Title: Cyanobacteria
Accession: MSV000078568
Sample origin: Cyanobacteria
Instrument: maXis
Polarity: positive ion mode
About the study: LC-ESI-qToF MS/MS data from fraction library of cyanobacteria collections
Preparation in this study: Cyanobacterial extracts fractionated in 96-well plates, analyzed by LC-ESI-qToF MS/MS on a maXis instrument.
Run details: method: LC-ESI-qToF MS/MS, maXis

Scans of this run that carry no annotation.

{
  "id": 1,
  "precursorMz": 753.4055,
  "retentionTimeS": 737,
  "moz": [94.0305, 226.8695, 362.7917, 430.7608, 663.2203, 684.2338, 685.1893, 686.1917, 686.3093, 687.1953, 688.2041, 693.1030, 696.1003, 709.1260, 709.2323, 709.2757, 710.1282, 710.9698, 711.1257, 712.1255, 713.1300, 751.2731],
  "height": [0.033, 0.047, 0.029, 0.027, 0.016, 0.016, 1.000, 0.502, 0.019, 0.088, 0.027, 0.023, 0.025, 0.635, 0.025, 0.017, 0.531, 0.020, 0.528, 0.274, 0.081, 0.017]
}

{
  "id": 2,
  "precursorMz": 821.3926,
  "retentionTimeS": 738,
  "moz": [150.0375, 156.9301, 158.0438, 158.9081, 161.0096, 161.0519, 161.9579, 162.0573, 163.0695, 218.8545, 226.8701, 255.0026, 286.1786, 362.7881, 421.7455, 432.7482, 498.7217, 668.7280, 685.1896, 686.1928, 687.2029, 819.1412],
  "height": [0.046, 0.044, 0.051, 0.057, 0.061, 0.126, 0.043, 0.058, 0.048, 0.043, 0.095, 0.058, 0.060, 0.080, 0.045, 0.061, 0.045, 0.046, 1.000, 0.527, 0.112, 0.049]
}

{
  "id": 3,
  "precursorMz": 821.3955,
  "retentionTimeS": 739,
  "moz": [145.0626, 158.9387, 161.0766, 162.0995, 163.0919, 164.1164, 200.9230, 226.9126, 273.1406, 362.8560, 430.8394, 507.4082, 536.2971, 685.1844, 685.3122, 685.4658, 685.8566, 686.3152, 687.3205, 704.3253, 737.3441, 774.4330],
  "height": [0.069, 0.150, 0.058, 0.106, 0.098, 0.077, 0.061, 0.253, 0.065, 0.135, 0.145, 0.061, 0.063, 0.084, 1.000, 0.070, 0.066, 0.452, 0.165, 0.062, 0.059, 0.058]
}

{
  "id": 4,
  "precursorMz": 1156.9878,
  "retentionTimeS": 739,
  "moz": [158.9339, 216.8813, 226.9108, 228.9679, 270.1132, 362.8586, 430.8337, 431.8447, 494.4763, 494.5922, 495.4795, 496.4854, 498.8044, 501.4233, 566.7928, 661.4103, 685.3116, 828.2953, 1076.5778, 1077.1394, 1126.4963, 1151.5692],
  "height": [0.035, 0.032, 0.085, 0.036, 0.032, 0.107, 0.047, 0.035, 1.000, 0.034, 0.211, 0.048, 0.097, 0.033, 0.038, 0.030, 0.035, 0.035, 0.031, 0.040, 0.031, 0.032]
}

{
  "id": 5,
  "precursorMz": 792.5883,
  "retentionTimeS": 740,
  "moz": [62.9414, 91.1142, 114.0699, 128.1228, 130.0414, 130.1364, 131.1398, 133.0546, 136.0961, 226.9094, 252.8327, 262.0206, 301.1705, 447.8254, 538.7333, 618.4477, 664.3668, 685.3159, 710.2585, 745.6517, 758.8719, 790.2192],
  "height": [0.105, 0.120, 0.081, 0.095, 0.091, 1.000, 0.107, 0.176, 0.087, 0.281, 0.093, 0.085, 0.089, 0.078, 0.081, 0.091, 0.095, 0.167, 0.153, 0.091, 0.103, 0.089]
}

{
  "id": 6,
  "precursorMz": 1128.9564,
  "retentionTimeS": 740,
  "moz": [215.1001, 226.9086, 294.8936, 343.0783, 362.8656, 430.8445, 464.4180, 466.4496, 467.4514, 469.2985, 472.3040, 481.0417, 485.8025, 524.8416, 685.3033, 685.3442, 685.4136, 686.3182, 710.2479, 729.6634, 828.6505, 991.6511],
  "height": [0.047, 0.113, 0.048, 0.056, 0.051, 0.064, 0.041, 1.000, 0.190, 0.047, 0.051, 0.041, 0.044, 0.052, 0.055, 0.081, 0.042, 0.048, 0.041, 0.042, 0.052, 0.050]
}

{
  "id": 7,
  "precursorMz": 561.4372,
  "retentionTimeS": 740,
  "moz": [110.0579, 148.1221, 149.1309, 194.1752, 195.1843, 209.1704, 227.0084, 235.1879, 236.1896, 237.1986, 249.2059, 263.2213, 292.3141, 319.3018, 320.3080, 321.3184, 322.3112, 515.5615, 516.5778, 558.6929, 559.5161, 559.6959],
  "height": [0.035, 0.028, 0.087, 0.184, 0.034, 0.056, 0.052, 1.000, 0.153, 0.025, 0.032, 0.025, 0.038, 0.191, 0.105, 0.057, 0.027, 0.035, 0.037, 0.172, 0.117, 0.078]
}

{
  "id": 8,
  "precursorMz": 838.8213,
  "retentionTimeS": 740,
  "moz": [144.0202, 159.0030, 175.1671, 177.1821, 178.2076, 179.1628, 227.0072, 240.3035, 295.0109, 363.0176, 388.3055, 431.0180, 432.0339, 459.2953, 499.0159, 501.0102, 567.0356, 568.0228, 585.6658, 635.0354, 686.6144, 703.0322],
  "height": [0.084, 0.237, 0.164, 0.087, 0.114, 0.072, 1.000, 0.085, 0.082, 0.213, 0.076, 0.275, 0.076, 0.082, 0.101, 0.068, 0.259, 0.089, 0.072, 0.192, 0.093, 0.436]
}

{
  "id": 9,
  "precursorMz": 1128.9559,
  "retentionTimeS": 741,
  "moz": [159.0011, 175.1490, 227.0070, 245.2067, 269.0403, 293.2151, 363.0185, 421.9900, 431.0274, 448.0108, 453.0712, 468.6523, 499.0072, 653.0430, 664.0715, 685.5925, 753.2081, 786.9401, 908.0505, 975.0752, 1060.6959, 1102.5328],
  "height": [0.583, 0.285, 1.000, 0.306, 0.257, 0.271, 0.896, 0.326, 0.396, 0.389, 0.382, 0.368, 0.278, 0.257, 0.264, 0.312, 0.278, 0.278, 0.264, 0.257, 0.264, 0.285]
}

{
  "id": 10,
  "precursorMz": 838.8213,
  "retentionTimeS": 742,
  "moz": [159.0402, 173.1585, 173.1980, 179.2083, 227.0606, 243.0412, 295.0797, 337.0845, 363.0994, 431.1222, 432.1128, 473.3300, 499.1371, 500.1476, 501.1568, 567.1602, 568.1699, 635.1808, 703.1985, 704.2053, 771.2236, 772.2419],
  "height": [0.155, 0.062, 0.057, 0.050, 1.000, 0.088, 0.173, 0.053, 0.275, 0.350, 0.051, 0.065, 0.188, 0.054, 0.058, 0.396, 0.095, 0.279, 0.404, 0.092, 0.198, 0.057]
}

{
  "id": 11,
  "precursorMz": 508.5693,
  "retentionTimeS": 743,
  "moz": [159.0421, 227.0612, 305.3298, 306.3604, 350.9724, 352.9669, 372.3571, 381.4706, 382.1475, 435.5270, 439.3619, 439.4954, 440.3723, 444.0017, 444.9923, 477.6552, 490.6693, 505.0521, 506.4893, 506.5386, 506.7722, 506.8139],
  "height": [0.310, 0.800, 0.428, 0.304, 0.269, 0.248, 0.297, 0.283, 0.359, 0.248, 0.614, 0.297, 0.538, 0.304, 0.393, 0.255, 0.317, 0.538, 0.255, 0.497, 0.772, 1.000]
}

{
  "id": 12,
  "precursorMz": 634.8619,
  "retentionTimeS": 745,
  "moz": [91.0026, 159.0025, 227.0062, 229.0132, 254.9236, 285.2533, 295.0105, 319.3081, 325.2543, 339.2729, 363.0150, 364.0165, 431.0183, 432.0164, 499.0231, 500.0216, 536.6917, 538.7015, 567.0269, 600.5096, 631.6042, 632.5884],
  "height": [0.042, 0.249, 0.851, 0.082, 0.042, 0.041, 0.125, 0.040, 0.046, 0.059, 1.000, 0.110, 0.840, 0.137, 0.150, 0.052, 0.055, 0.059, 0.121, 0.042, 0.071, 0.051]
}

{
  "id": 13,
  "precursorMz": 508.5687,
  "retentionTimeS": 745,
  "moz": [102.1159, 159.0085, 242.9957, 244.9763, 256.3213, 284.3562, 294.9597, 311.9666, 353.3156, 371.2591, 372.2472, 381.2814, 397.2054, 506.6831, 508.5688],
  "height": [0.439, 0.541, 0.388, 0.449, 0.653, 0.367, 0.378, 0.367, 0.418, 1.000, 0.398, 0.378, 0.378, 0.378, 0.429]
}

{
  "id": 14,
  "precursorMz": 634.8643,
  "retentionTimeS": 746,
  "moz": [90.9988, 159.0028, 173.1581, 203.2463, 221.1682, 227.0066, 228.0092, 229.0103, 246.2200, 295.0086, 324.3361, 363.0148, 364.0171, 365.0161, 431.0187, 432.0213, 499.0199, 500.0226, 536.6837, 567.0239, 599.5153, 631.5775],
  "height": [0.056, 0.247, 0.038, 0.043, 0.040, 0.946, 0.063, 0.040, 0.050, 0.059, 0.037, 1.000, 0.112, 0.050, 0.722, 0.119, 0.271, 0.053, 0.042, 0.075, 0.042, 0.065]
}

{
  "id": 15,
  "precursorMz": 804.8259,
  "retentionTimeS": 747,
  "moz": [146.1535, 147.1209, 159.0040, 188.9407, 227.0071, 243.9991, 295.0180, 363.0117, 405.0393, 431.0175, 432.0270, 448.0354, 499.0285, 534.9661, 567.0206, 605.1088, 635.0293, 734.7171, 801.1322, 801.9222, 802.9023, 803.2859],
  "height": [1.000, 0.069, 0.074, 0.074, 0.520, 0.094, 0.116, 0.224, 0.069, 0.167, 0.074, 0.069, 0.131, 0.069, 0.088, 0.083, 0.128, 0.072, 0.076, 0.099, 0.086, 0.072]
}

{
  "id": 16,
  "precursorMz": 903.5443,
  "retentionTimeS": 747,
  "moz": [158.9986, 193.1613, 219.1569, 227.0057, 271.0459, 363.0125, 364.2497, 429.3996, 431.0203, 492.3781, 499.0237, 567.0289, 606.4757, 628.6409, 631.3930, 635.0280, 703.0291, 733.7193, 736.7256, 771.0287, 839.0374, 886.7819],
  "height": [0.089, 0.096, 0.094, 1.000, 0.089, 0.293, 0.091, 0.085, 0.361, 0.091, 0.281, 0.324, 0.087, 0.091, 0.107, 0.346, 0.313, 0.087, 0.087, 0.333, 0.111, 0.120]
}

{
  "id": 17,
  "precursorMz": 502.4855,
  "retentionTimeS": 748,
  "moz": [159.0041, 184.9353, 201.0000, 227.0091, 228.0083, 229.0164, 248.2032, 295.7444, 297.0535, 311.1738, 320.9435, 326.9523, 363.0118, 388.9589, 431.2014, 437.3365, 479.1004, 499.4113, 499.4796, 499.6992, 500.4729, 500.7130],
  "height": [0.290, 0.117, 0.099, 1.000, 0.237, 0.270, 0.109, 0.112, 0.125, 0.125, 0.198, 0.104, 0.120, 0.171, 0.104, 0.112, 0.117, 0.104, 0.198, 0.107, 0.196, 0.109]
}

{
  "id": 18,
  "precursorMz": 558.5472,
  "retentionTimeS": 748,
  "moz": [149.1249, 162.9947, 198.9985, 227.0076, 235.1900, 249.2136, 295.0271, 326.9595, 334.9442, 358.2469, 363.0098, 395.3130, 420.9940, 462.4514, 491.1483, 515.6883, 526.4296, 539.9056, 555.7098, 556.6003, 556.6332, 556.6852],
  "height": [0.280, 0.234, 0.229, 0.217, 1.000, 0.251, 0.303, 0.211, 0.246, 0.229, 0.349, 0.223, 0.229, 0.223, 0.269, 0.234, 0.234, 0.360, 0.297, 0.303, 0.423, 0.257]
}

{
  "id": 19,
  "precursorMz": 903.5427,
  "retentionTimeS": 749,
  "moz": [159.0022, 226.9643, 227.0083, 295.0167, 363.0136, 431.0207, 498.5741, 499.0238, 520.3837, 537.3832, 562.5852, 567.0354, 625.4161, 634.5010, 635.0253, 703.0319, 771.0443, 803.9434, 839.0394, 885.7762, 887.7774, 900.9730],
  "height": [0.153, 0.100, 1.000, 0.137, 0.399, 0.213, 0.087, 0.157, 0.087, 0.091, 0.091, 0.155, 0.107, 0.120, 0.322, 0.120, 0.355, 0.089, 0.172, 0.104, 0.089, 0.100]
}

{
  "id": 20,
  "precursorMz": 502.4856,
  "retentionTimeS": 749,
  "moz": [158.9646, 159.9713, 162.9479, 184.8824, 226.9518, 227.9574, 228.0745, 252.8816, 320.8719, 362.9249, 363.9310, 364.9767, 386.8741, 388.8529, 430.9216, 438.2557, 455.3355, 456.8402, 485.4669, 486.4453, 499.3611, 500.5199],
  "height": [0.081, 0.074, 0.077, 0.079, 1.000, 0.228, 0.074, 0.098, 0.120, 0.118, 0.217, 0.090, 0.090, 0.074, 0.076, 0.079, 0.076, 0.077, 0.074, 0.079, 0.140, 0.274]
}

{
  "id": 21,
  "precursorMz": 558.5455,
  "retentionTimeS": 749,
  "moz": [110.0353, 140.9597, 149.1037, 158.9659, 181.1187, 223.1686, 226.9517, 235.1332, 294.9379, 303.1638, 307.0470, 319.2289, 320.2238, 352.8910, 353.0526, 354.0181, 354.8949, 420.8886, 516.5192, 516.5906, 526.8282, 556.8422],
  "height": [0.353, 0.272, 0.404, 0.537, 0.265, 0.316, 0.713, 1.000, 0.301, 0.279, 0.309, 0.301, 0.265, 0.397, 0.309, 0.272, 0.272, 0.324, 0.419, 0.397, 0.368, 0.346]
}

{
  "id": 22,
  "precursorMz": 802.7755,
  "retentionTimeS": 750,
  "moz": [146.1224, 158.9636, 226.9540, 294.9448, 325.1774, 329.2457, 362.9277, 430.9184, 439.3355, 498.9035, 500.9146, 510.8030, 533.8824, 560.4786, 566.8849, 575.1904, 594.8307, 596.8032, 633.7821, 634.8903, 663.3615, 736.8590],
  "height": [0.159, 0.186, 1.000, 0.068, 0.072, 0.113, 0.238, 0.166, 0.068, 0.241, 0.082, 0.081, 0.072, 0.068, 0.199, 0.068, 0.089, 0.072, 0.068, 0.102, 0.070, 0.068]
}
